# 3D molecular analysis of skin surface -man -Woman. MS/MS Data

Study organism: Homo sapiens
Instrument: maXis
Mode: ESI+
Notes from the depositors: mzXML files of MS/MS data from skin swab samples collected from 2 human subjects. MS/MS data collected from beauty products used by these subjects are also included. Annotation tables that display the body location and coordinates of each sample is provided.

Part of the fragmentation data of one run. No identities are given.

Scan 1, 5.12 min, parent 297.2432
> 141.948 708
> 206.889 403
> 214.006 528
> 257.244 1000
> 295.208 555

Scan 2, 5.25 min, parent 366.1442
> 178.960 224
> 184.898 176
> 202.156 194
> 234.898 194
> 239.124 200
> 257.091 259
> 303.154 165
> 306.173 171
> 310.233 212
> 341.240 241
> 350.430 335
> 362.667 165
> 364.144 229
> 366.144 1000

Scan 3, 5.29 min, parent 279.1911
> 135.052 251
> 190.931 129
> 194.048 287
> 204.967 310
> 218.917 222
> 236.931 175
> 257.069 246
> 277.174 1000

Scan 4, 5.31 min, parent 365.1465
> 135.052 1000
> 141.815 598
> 158.960 389
> 164.960 556
> 173.009 528
> 217.057 584
> 280.896 514
> 303.154 445
> 306.061 236
> 329.261 375

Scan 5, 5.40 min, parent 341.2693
> 135.001 207
> 158.960 235
> 163.076 290
> 231.097 212
> 231.909 249
> 240.239 189
> 263.727 189
> 273.935 235
> 281.063 203
> 299.178 189
> 301.050 221
> 339.109 346
> 339.247 203
> 341.265 1000

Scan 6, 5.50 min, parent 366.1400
> 189.164 960
> 210.893 780
> 306.796 760
> 307.145 280
> 321.203 800
> 324.038 1000
> 326.249 440
> 345.266 380
> 363.311 440

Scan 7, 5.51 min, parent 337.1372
> 115.907 880
> 145.157 800
> 171.064 920
> 221.131 860
> 258.913 740
> 287.776 920
> 293.129 180
> 318.874 560
> 329.409 260
> 335.182 1000
> 335.211 860
> 335.244 900
> 335.295 620

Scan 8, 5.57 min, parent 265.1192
> 209.116 211
> 241.082 173
> 246.135 1000
> 249.149 200
> 251.088 195
> 252.260 254
> 255.141 800
> 263.110 168
> 263.194 232

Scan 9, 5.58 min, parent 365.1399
> 135.054 219
> 143.932 141
> 197.024 159
> 204.064 159
> 220.968 133
> 227.063 200
> 248.201 159
> 249.140 148
> 255.123 248
> 293.964 144
> 310.166 137
> 350.143 200
> 363.311 133
> 365.136 1000

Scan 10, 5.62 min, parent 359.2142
> 135.052 173
> 170.017 88
> 218.122 113
> 246.137 323
> 247.168 77
> 249.146 294
> 255.142 883
> 255.248 77
> 256.145 81
> 257.069 91
> 257.140 78
> 288.923 114
> 299.103 74
> 359.213 1000

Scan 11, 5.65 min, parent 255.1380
> 154.970 196
> 173.908 148
> 185.985 100
> 214.009 30
> 216.044 148
> 217.081 148
> 221.049 117
> 224.143 187
> 225.020 148
> 233.087 217
> 239.130 213
> 253.219 156
> 255.136 1000

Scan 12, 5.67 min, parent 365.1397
> 148.937 667
> 279.986 704
> 306.109 574
> 321.185 426
> 341.114 1000
> 363.178 426

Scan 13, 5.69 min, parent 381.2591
> 149.012 114
> 154.093 140
> 157.083 151
> 172.065 143
> 267.206 129
> 288.921 158
> 297.253 132
> 297.929 143
> 335.673 129
> 340.196 118
> 346.903 125
> 368.653 132
> 379.156 143
> 381.259 1000

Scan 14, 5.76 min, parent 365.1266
> 80.911 597
> 196.030 720
> 234.178 1000
> 240.131 544
> 242.865 526
> 280.142 754
> 297.256 754
> 343.305 737
> 347.326 597
> 363.251 754
> 363.315 491

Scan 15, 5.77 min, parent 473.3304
> 191.096 278
> 208.067 301
> 220.085 316
> 243.141 346
> 243.933 241
> 249.147 1000
> 250.151 331
> 267.158 263
> 297.861 293
> 336.028 241
> 387.167 353
> 412.075 248
> 419.050 271
> 447.155 278

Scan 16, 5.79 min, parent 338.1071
> 133.992 254
> 228.175 192
> 239.090 285
> 266.144 223
> 271.906 338
> 292.111 208
> 317.309 192
> 336.163 277
> 338.103 1000

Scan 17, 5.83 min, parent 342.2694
> 135.052 944
> 163.074 491
> 194.867 698
> 199.167 1000
> 204.010 849
> 238.877 925
> 243.815 547
> 282.905 868
> 284.981 396
> 289.243 226
> 301.109 906
> 302.087 736
> 340.251 944
> 342.266 358

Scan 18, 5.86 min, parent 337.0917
> 142.891 660
> 200.949 724
> 205.092 851
> 257.139 617
> 285.213 787
> 293.170 787
> 293.893 596
> 296.129 724
> 299.161 1000
> 310.135 1000
> 312.094 787
> 335.211 681
> 335.357 277

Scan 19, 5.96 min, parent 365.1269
> 81.110 1000
> 135.054 556
> 158.965 867
> 201.926 823
> 204.116 556
> 220.936 667
> 222.780 956
> 239.093 645
> 246.292 534
> 282.075 556
> 292.135 689
> 299.312 823
> 323.225 911
> 345.211 667

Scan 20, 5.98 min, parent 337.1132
> 117.091 1000
> 135.054 714
> 156.859 976
> 181.920 738
> 188.929 881
> 224.927 619
> 283.169 809
> 297.906 762
> 321.210 786
> 335.146 881
> 335.216 833

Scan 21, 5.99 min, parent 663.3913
> 217.077 116
> 281.136 102
> 434.867 116
> 451.840 111
> 519.266 102
> 549.180 129
> 565.878 109
> 583.792 99
> 593.076 104
> 646.895 99
> 647.097 116
> 659.025 116
> 661.183 161
> 663.390 1000

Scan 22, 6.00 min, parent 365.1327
> 136.058 105
> 174.102 108
> 216.140 105
> 223.869 119
> 226.945 97
> 247.083 136
> 249.146 114
> 281.246 159
> 283.792 97
> 293.940 85
> 318.952 80
> 339.220 134
> 363.103 91
> 365.130 1000

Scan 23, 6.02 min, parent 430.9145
> 124.879 1000
> 226.947 947
> 254.913 912
> 265.988 597
> 278.881 790
> 294.924 807
> 332.948 562
> 347.129 544
> 365.135 737
> 393.273 667
> 400.055 947
> 412.848 719
> 427.198 526
> 429.314 526

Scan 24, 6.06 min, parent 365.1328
> 118.082 105
> 158.960 98
> 172.999 112
> 195.120 100
> 198.233 139
> 257.146 88
> 323.087 83
> 323.774 90
> 325.197 120
> 341.888 95
> 342.905 122
> 359.431 117
> 363.199 95
> 365.137 1000

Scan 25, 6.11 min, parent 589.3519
> 91.052 68
> 199.130 75
> 236.141 68
> 270.988 51
> 297.202 60
> 313.220 56
> 365.154 62
> 376.317 55
> 398.922 51
> 561.332 79
> 574.323 79
> 584.597 56
> 586.353 51
> 589.355 1000

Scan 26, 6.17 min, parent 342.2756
> 105.038 1000
> 154.950 172
> 171.066 465
> 216.140 500
> 287.293 603
> 287.843 276

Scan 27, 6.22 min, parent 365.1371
> 123.080 131
> 226.965 204
> 236.123 83
> 251.105 165
> 252.136 228
> 297.200 155
> 319.889 209
> 321.025 170
> 331.918 189
> 363.240 126
> 365.136 1000

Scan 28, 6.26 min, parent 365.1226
> 174.058 868
> 226.950 849
> 236.184 773
> 275.145 585
> 290.905 453
> 295.947 661
> 297.195 1000
> 297.940 773
> 327.184 547
> 339.037 699
> 350.304 849
> 360.215 491
> 361.020 321
> 363.236 793

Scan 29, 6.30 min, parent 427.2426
> 206.900 179
> 226.956 294
> 253.048 174
> 267.054 183
> 277.119 183
> 286.923 183
> 288.908 166
> 289.928 174
> 322.310 162
> 382.688 204
> 413.378 179
> 425.180 213
> 425.287 166
> 427.240 1000

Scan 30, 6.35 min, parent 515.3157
> 135.050 173
> 217.162 184
> 226.956 165
> 245.983 128
> 262.926 113
> 265.070 117
> 279.101 135
> 289.094 147
> 325.275 158
> 329.196 135
> 378.823 135
> 480.771 135
> 513.337 117
> 515.318 1000

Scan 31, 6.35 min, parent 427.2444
> 200.005 247
> 207.006 145
> 226.947 199
> 313.160 231
> 367.047 75
> 380.041 70
> 380.413 97
> 381.000 81
> 425.285 242
> 427.245 1000

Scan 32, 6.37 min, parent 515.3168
> 209.189 197
> 226.951 116
> 310.878 96
> 365.127 131
> 382.988 151
> 396.481 182
> 480.509 154
> 493.183 154
> 495.201 154
> 499.244 35
> 502.884 100
> 515.315 1000

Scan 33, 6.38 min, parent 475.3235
> 127.120 315
> 200.955 354
> 251.149 369
> 257.168 354
> 333.166 338
> 340.255 315
> 361.171 338
> 364.907 315
> 404.947 323
> 409.204 292
> 428.198 300
> 429.831 269
> 457.331 300
> 475.320 1000

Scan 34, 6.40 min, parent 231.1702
> 85.897 307
> 133.111 241
> 135.052 205
> 146.973 175
> 163.909 193
> 169.944 175
> 173.124 205
> 173.926 361
> 188.177 223
> 191.179 476
> 192.195 163
> 213.148 307
> 229.138 247
> 231.168 1000

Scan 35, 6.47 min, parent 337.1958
> 135.050 127
> 192.146 124
> 263.178 114
> 266.082 107
> 277.014 114
> 279.154 181
> 280.893 198
> 296.314 121
> 304.007 158
> 306.128 134
> 308.808 121
> 333.381 124
> 335.226 134
> 337.194 1000

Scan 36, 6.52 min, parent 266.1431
> 135.057 240
> 161.006 87
> 171.027 209
> 192.916 265
> 194.076 77
> 205.920 291
> 227.131 158
> 228.141 163
> 237.139 163
> 242.035 87
> 250.184 168
> 250.260 271
> 257.148 245
> 266.142 1000

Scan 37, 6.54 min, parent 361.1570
> 158.960 208
> 161.844 218
> 213.038 248
> 224.928 144
> 226.946 252
> 231.919 158
> 232.073 139
> 280.160 168
> 293.172 1000
> 294.178 277
> 294.922 173
> 318.165 198
> 330.231 153
> 340.168 139

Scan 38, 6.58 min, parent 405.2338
> 87.897 85
> 133.979 67
> 135.051 449
> 136.056 105
> 202.071 78
> 246.909 94
> 278.813 80
> 283.120 56
> 290.166 141
> 293.172 1000
> 294.176 317
> 295.182 91
> 385.896 65
> 405.237 83

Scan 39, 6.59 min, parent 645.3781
> 85.910 61
> 128.015 46
> 213.120 129
> 313.129 122
> 352.248 53
> 373.220 118
> 376.770 57
> 378.147 118
> 430.913 110
> 531.150 34
> 570.814 65
> 643.302 110
> 645.387 1000

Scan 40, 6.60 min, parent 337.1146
> 126.090 105
> 243.213 1000
> 279.111 772
> 293.174 737
> 294.166 386
> 295.174 790
> 335.215 737

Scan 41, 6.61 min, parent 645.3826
> 149.078 123
> 218.929 113
> 226.959 150
> 235.198 176
> 294.939 116
> 304.898 150
> 330.922 150
> 394.886 123
> 442.187 143
> 574.095 123
> 576.850 140
> 620.870 163
> 643.413 116
> 645.388 1000

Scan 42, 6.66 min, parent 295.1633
> 156.949 120
> 158.962 117
> 173.014 143
> 182.788 130
> 191.165 149
> 194.090 185
> 210.048 91
> 210.900 91
> 251.026 117
> 259.135 123
> 263.989 159
> 293.169 127
> 293.210 120
> 295.167 1000

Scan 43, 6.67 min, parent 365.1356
> 166.059 121
> 185.091 151
> 194.199 77
> 226.960 85
> 235.136 129
> 279.990 126
> 297.240 93
> 321.689 104
> 322.275 104
> 325.175 88
> 363.244 101
> 363.297 74
> 365.137 1000

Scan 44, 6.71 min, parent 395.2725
> 182.996 198
> 202.056 95
> 227.040 144
> 236.794 108
> 267.240 149
> 283.233 189
> 314.666 207
> 329.237 149
> 356.880 108
> 359.230 212
> 359.691 77
> 392.966 54
> 395.276 1000

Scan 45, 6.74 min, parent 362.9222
> 128.866 224
> 161.151 66
> 202.043 421
> 224.925 434
> 226.952 1000
> 228.103 500
> 293.178 592
> 295.787 303
> 298.707 710
> 318.122 460
> 360.208 421
> 361.225 329

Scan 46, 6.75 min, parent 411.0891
> 135.055 134
> 158.927 98
> 267.897 140
> 287.895 107
> 297.246 166
> 301.144 107
> 325.268 119
> 353.287 92
> 371.167 122
> 372.202 136
> 391.263 116
> 409.233 95
> 409.289 92
> 411.093 1000

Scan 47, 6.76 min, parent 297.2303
> 75.992 700
> 168.016 633
> 169.928 733
> 205.791 717
> 208.941 867
> 223.107 817
> 226.956 583
> 232.940 1000
> 235.915 817
> 239.232 550
> 257.238 783
> 265.012 550
> 279.148 667
> 279.234 616

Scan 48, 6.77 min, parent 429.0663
> 226.947 1000
> 286.141 396
> 295.886 319
> 297.240 341
> 324.329 846
> 325.337 330
> 341.141 450
> 352.210 406
> 360.922 341
> 366.449 385
> 423.459 396
> 427.061 747
> 427.389 813
> 429.064 780

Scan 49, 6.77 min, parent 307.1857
> 98.996 166
> 118.957 194
> 201.180 198
> 207.106 138
> 209.111 154
> 221.093 158
> 241.122 121
> 241.945 150
> 247.121 162
> 249.144 186
> 258.964 158
> 264.908 162
> 305.146 138
> 307.187 1000

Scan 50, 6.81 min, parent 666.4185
> 102.067 212
> 144.073 237
> 189.871 222
> 303.767 212
> 365.129 338
> 366.128 278
> 486.764 212
> 600.365 596
> 608.389 268
> 636.258 227
> 663.929 237
> 663.965 227
> 664.268 222
> 666.412 1000

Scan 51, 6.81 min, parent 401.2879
> 127.114 288
> 130.004 366
> 201.144 261
> 201.183 288
> 202.147 268
> 255.228 301
> 275.181 366
> 276.189 261
> 289.928 209
> 296.301 314
> 330.921 209
> 344.875 183
> 399.180 216
> 401.290 1000

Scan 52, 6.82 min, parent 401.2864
> 128.110 417
> 158.972 417
> 193.126 417
> 201.148 609
> 209.105 374
> 264.918 330
> 286.175 400
> 290.959 165
> 299.154 330
> 320.173 226
> 345.219 226
> 399.296 278
> 399.323 270
> 401.286 1000

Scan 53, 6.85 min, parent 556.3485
> 110.146 118
> 215.061 101
> 265.164 148
> 276.149 164
> 277.212 140
> 294.941 131
> 491.822 107
> 512.800 137
> 530.318 137
> 553.357 175
> 553.869 112
> 554.335 104
> 554.366 197
> 556.349 1000

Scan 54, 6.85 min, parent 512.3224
> 133.091 76
> 209.073 62
> 283.212 68
> 319.371 101
> 378.895 65
> 417.731 74
> 435.091 68
> 466.253 67
> 466.859 61
> 467.732 95
> 501.835 83
> 509.853 71
> 510.293 93
> 512.323 1000

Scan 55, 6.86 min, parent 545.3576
> 124.013 326
> 161.115 326
> 254.137 417
> 320.176 356
> 342.185 470
> 377.217 341
> 441.203 333
> 452.258 470
> 512.323 1000
> 512.828 576
> 523.319 417
> 543.312 386
> 543.843 447
> 545.353 447

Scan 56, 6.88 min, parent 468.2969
> 194.939 83
> 199.116 83
> 252.260 115
> 305.229 79
> 397.246 75
> 400.892 97
> 401.937 79
> 428.087 77
> 457.301 79
> 457.812 79
> 465.282 77
> 465.822 77
> 466.323 121
> 468.294 1000

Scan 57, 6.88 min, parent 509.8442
> 169.200 829
> 235.127 500
> 298.173 586
> 316.820 586
> 358.871 643
> 375.229 643
> 417.239 743
> 441.277 543
> 457.284 543
> 501.122 529
> 501.345 514
> 507.339 1000
> 508.331 543
> 509.849 814

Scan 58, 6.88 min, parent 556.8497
> 142.948 221
> 203.224 174
> 213.256 164
> 299.164 207
> 326.241 235
> 377.152 155
> 382.797 150
> 490.323 188
> 490.869 155
> 520.297 169
> 540.839 183
> 554.370 211
> 554.998 211
> 556.850 1000

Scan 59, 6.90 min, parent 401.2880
> 127.108 367
> 128.107 142
> 201.146 308
> 202.147 213
> 211.825 171
> 257.165 129
> 275.181 162
> 276.189 133
> 285.862 117
> 354.129 154
> 354.327 125
> 379.948 150
> 399.304 158
> 401.286 1000

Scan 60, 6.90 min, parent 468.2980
> 200.946 83
> 243.145 137
> 257.238 77
> 264.937 75
> 267.158 75
> 317.735 95
> 373.200 132
> 398.894 62
> 457.319 79
> 458.290 58
> 465.291 143
> 465.815 112
> 466.340 118
> 468.295 1000

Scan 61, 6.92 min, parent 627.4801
> 324.679 144
> 325.233 1000
> 326.236 278
> 326.281 264
> 327.234 185
> 350.184 148
> 421.858 255
> 424.891 213
> 518.183 171
> 540.756 153
> 558.845 144
> 604.350 213
> 624.369 144
> 625.320 167

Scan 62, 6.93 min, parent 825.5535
> 226.946 180
> 288.925 194
> 326.241 212
> 347.890 158
> 350.896 122
> 437.186 158
> 472.943 126
> 481.251 162
> 509.287 140
> 678.901 131
> 735.299 135
> 764.474 203
> 807.821 117
> 825.552 1000

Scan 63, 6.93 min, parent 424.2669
> 288.915 164
> 294.210 211
> 306.901 146
> 316.221 164
> 329.691 207
> 340.714 178
> 357.146 155
> 373.165 155
> 389.222 155
> 407.330 160
> 413.758 263
> 422.287 253
> 422.330 394
> 424.272 1000

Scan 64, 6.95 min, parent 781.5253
> 132.988 363
> 323.852 262
> 346.870 303
> 365.143 208
> 396.838 280
> 399.213 208
> 430.927 250
> 437.004 208
> 437.179 202
> 441.262 208
> 450.758 208
> 472.178 173
> 694.319 238
> 781.527 1000

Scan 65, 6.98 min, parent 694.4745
> 226.953 287
> 311.887 279
> 316.169 346
> 337.190 265
> 365.138 309
> 446.891 368
> 461.363 265
> 478.030 331
> 497.135 265
> 527.436 272
> 649.587 368
> 680.132 279
> 691.526 257
> 694.475 1000

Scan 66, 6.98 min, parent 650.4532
> 107.968 253
> 282.989 228
> 311.009 284
> 319.152 284
> 489.311 234
> 511.874 241
> 515.876 191
> 540.160 265
> 569.364 204
> 579.358 185
> 583.889 272
> 588.409 216
> 588.752 216
> 650.448 1000

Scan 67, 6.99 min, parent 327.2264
> 75.075 118
> 121.105 137
> 129.071 130
> 173.879 155
> 184.912 127
> 199.170 96
> 263.262 96
> 266.998 158
> 277.693 134
> 316.373 140
> 325.160 109
> 325.230 137
> 325.268 99
> 327.228 1000

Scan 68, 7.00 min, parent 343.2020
> 184.187 191
> 236.126 340
> 240.745 130
> 259.093 185
> 301.108 432
> 319.906 148
> 320.169 290
> 338.118 235
> 341.141 278
> 341.263 1000
> 341.289 352
> 341.346 321
> 343.201 358

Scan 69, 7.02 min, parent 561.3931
> 159.176 136
> 183.068 151
> 198.934 155
> 288.918 180
> 289.911 189
> 344.212 194
> 354.215 301
> 413.374 155
> 421.225 175
> 515.880 189
> 531.746 146
> 532.912 248
> 546.269 146
> 561.393 1000

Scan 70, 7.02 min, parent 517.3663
> 91.989 941
> 145.073 667
> 168.902 882
> 217.080 569
> 242.921 1000
> 264.924 961
> 301.220 549
> 303.230 510
> 309.182 784
> 319.120 687
> 405.232 667
> 418.778 843
> 429.274 863
> 514.651 1000

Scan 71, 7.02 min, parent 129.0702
> 102.043 256
> 110.006 305
> 118.114 299
> 129.068 1000

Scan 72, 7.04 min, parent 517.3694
> 108.019 63
> 243.937 121
> 338.188 94
> 351.885 179
> 413.042 81
> 423.016 67
> 466.847 103
> 501.256 63
> 505.423 260
> 515.423 63
> 517.366 1000

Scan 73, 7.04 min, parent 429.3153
> 91.913 29
> 226.953 93
> 279.214 84
> 321.242 101
> 321.756 86
> 352.232 88
> 386.341 86
> 402.983 84
> 427.095 76
> 427.317 86
> 429.319 1000

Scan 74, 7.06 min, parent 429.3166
> 135.101 125
> 218.132 181
> 226.950 375
> 227.955 190
> 295.892 222
> 309.795 222
> 319.216 37
> 326.814 208
> 371.169 171
> 392.102 153
> 425.066 79
> 426.355 148
> 429.315 1000

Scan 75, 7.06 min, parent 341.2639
> 99.055 132
> 163.066 28
> 163.173 114
> 175.083 156
> 187.127 95
> 237.768 34
> 264.212 181
> 303.240 129
> 316.657 40
> 337.986 25
> 341.266 1000

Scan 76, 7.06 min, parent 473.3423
> 226.953 193
> 229.026 91
> 283.213 155
> 311.240 171
> 335.146 219
> 365.127 187
> 416.975 225
> 457.378 187
> 465.476 182
> 471.200 171
> 473.339 1000

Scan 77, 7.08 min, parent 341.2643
> 123.938 170
> 144.087 150
> 156.184 53
> 163.071 150
> 173.122 263
> 206.077 182
> 218.920 45
> 227.889 166
> 305.139 77
> 341.263 1000

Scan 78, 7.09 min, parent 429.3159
> 224.164 98
> 226.951 232
> 290.240 156
> 297.239 101
> 345.404 24
> 413.277 83
> 427.297 95
> 429.320 1000

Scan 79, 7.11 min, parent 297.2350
> 120.976 158
> 132.964 104
> 161.016 123
> 164.980 131
> 226.952 94
> 227.953 94
> 240.152 152
> 253.146 144
> 257.193 134
> 259.064 160
> 281.133 99
> 288.100 112
> 293.067 131
> 297.236 1000

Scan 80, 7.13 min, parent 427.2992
> 106.967 273
> 175.041 33
> 226.942 340
> 274.927 267
> 292.911 227
> 329.236 187
> 384.184 213
> 385.176 200
> 423.655 147
> 425.254 213
> 427.300 1000

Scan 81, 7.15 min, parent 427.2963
> 220.948 220
> 225.148 220
> 226.956 242
> 285.172 209
> 288.931 214
> 294.941 236
> 317.220 247
> 347.679 220
> 349.273 198
> 370.092 198
> 375.060 198
> 385.165 220
> 425.209 198
> 427.302 1000

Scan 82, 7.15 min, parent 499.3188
> 135.059 254
> 158.967 209
> 211.154 246
> 226.952 806
> 228.945 216
> 240.122 239
> 252.981 224
> 255.145 246
> 384.290 224
> 454.823 239
> 483.192 328
> 483.748 388
> 497.165 254
> 499.323 1000

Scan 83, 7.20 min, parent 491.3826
> 153.889 168
> 154.097 125
> 243.937 133
> 253.713 113
> 257.188 1000
> 258.206 184
> 273.148 121
> 275.206 336
> 288.914 191
> 353.291 188
> 473.350 145
> 474.885 117
> 477.330 133
> 489.258 184

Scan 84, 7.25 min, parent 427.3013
> 156.954 38
> 213.756 32
> 226.949 66
> 288.921 42
> 306.682 34
> 311.711 33
> 333.247 40
> 334.982 37
> 390.378 33
> 420.295 43
> 422.096 37
> 425.235 34
> 425.277 35
> 427.303 1000

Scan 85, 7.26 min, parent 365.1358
> 114.059 159
> 119.085 203
> 124.087 256
> 158.960 260
> 226.948 238
> 303.217 84
> 313.217 163
> 362.234 159
> 363.168 40
> 363.256 176
> 365.134 1000

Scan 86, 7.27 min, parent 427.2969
> 175.081 360
> 176.845 344
> 226.944 787
> 288.926 590
> 294.969 688
> 310.209 1000
> 325.322 721
> 344.384 541
> 382.747 360
> 416.285 688
> 425.361 262

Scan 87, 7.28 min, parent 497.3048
> 226.952 284
> 241.203 162
> 283.029 216
> 294.935 263
> 353.092 47
> 362.944 331
> 365.132 189
> 427.276 223
> 427.322 182
> 497.309 1000

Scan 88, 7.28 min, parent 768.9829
> 226.956 228
> 296.996 148
> 348.154 190
> 430.901 193
> 551.333 148
> 692.322 145
> 702.878 151
> 711.845 141
> 724.953 161
> 726.797 145
> 751.919 145
> 766.035 161
> 766.526 151
> 768.986 1000

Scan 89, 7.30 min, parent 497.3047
> 154.097 162
> 206.026 159
> 225.125 144
> 226.959 162
> 254.186 162
> 259.212 147
> 275.185 177
> 294.935 144
> 358.103 138
> 383.288 165
> 446.004 123
> 448.197 135
> 495.325 135
> 497.311 1000

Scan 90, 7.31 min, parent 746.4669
> 193.077 156
> 204.953 142
> 216.925 136
> 327.185 139
> 338.939 113
> 377.272 142
> 466.864 110
> 681.409 167
> 710.402 110
> 743.907 130
> 743.993 249
> 744.007 110
> 744.331 167
> 746.472 1000

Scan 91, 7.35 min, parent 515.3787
> 127.053 289
> 160.119 294
> 161.127 449
> 166.033 262
> 189.122 465
> 191.135 273
> 195.123 241
> 199.797 267
> 257.188 1000
> 258.207 300
> 260.213 251
> 281.187 380
> 282.283 273
> 513.328 300
